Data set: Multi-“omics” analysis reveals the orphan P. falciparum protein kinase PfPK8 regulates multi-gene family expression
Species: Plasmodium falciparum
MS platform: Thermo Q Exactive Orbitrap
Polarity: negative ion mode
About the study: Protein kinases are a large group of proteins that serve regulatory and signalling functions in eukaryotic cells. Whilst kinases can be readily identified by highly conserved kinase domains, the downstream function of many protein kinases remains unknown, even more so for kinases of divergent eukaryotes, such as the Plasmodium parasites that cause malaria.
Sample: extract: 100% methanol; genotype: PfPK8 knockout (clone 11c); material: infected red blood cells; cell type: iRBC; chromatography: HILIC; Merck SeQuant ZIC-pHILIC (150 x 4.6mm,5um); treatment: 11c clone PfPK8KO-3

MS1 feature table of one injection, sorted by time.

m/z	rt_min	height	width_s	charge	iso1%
143.071	3.96	1.4e5	6	-	-
488.309	3.96	1.3e5	10	-	-
239.024	3.96	8.1e4	17	-	-
184.147	3.96	5.4e4	5	-	-
299.222	3.97	4.0e5	11	-	-
239.129	3.97	1.6e5	10	-	-
339.254	3.97	1.5e5	9	-	-
168.989	3.97	7.7e4	6	-	-
91.287	3.97	5.8e4	8	-	-
463.095	3.99	4.4e5	26	1	49
327.217	3.99	3.3e5	8	-	-
278.221	3.99	2.9e5	13	-	-
341.233	3.99	2.5e5	11	-	-
277.144	3.99	1.7e5	5	-	-
225.186	3.99	1.1e5	8	-	-
90.951	3.99	6.6e4	13	-	-
167.044	3.99	4.8e4	14	-	-
315.076	4.00	4.1e5	36	-	-
91.022	4.00	4.0e5	11	-	-
762.508	4.00	3.6e5	19	-	-
299.259	4.00	3.2e5	11	-	-
447.085	4.00	3.0e5	15	-	-
866.561	4.00	2.9e5	25	-	-
311.223	4.00	2.7e5	9	-	-
237.080	4.00	2.3e5	5	-	-
662.509	4.00	1.8e5	19	-	-
268.236	4.00	1.6e5	5	-	-
242.039	4.00	1.3e5	14	-	-
185.112	4.00	1.1e5	11	-	-
256.222	4.00	8.7e4	7	-	-
295.227	4.00	6.6e4	7	-	-
164.061	4.00	6.3e4	12	-	-
177.139	4.00	5.7e4	5	-	-
373.043	4.02	4.1e5	16	-	-
277.181	4.02	3.5e5	9	1	13
317.055	4.02	2.7e5	25	-	-
417.071	4.02	2.2e5	16	-	-
355.285	4.02	2.0e5	8	-	-
659.489	4.02	2.0e5	7	-	-
294.179	4.02	1.8e5	9	-	-
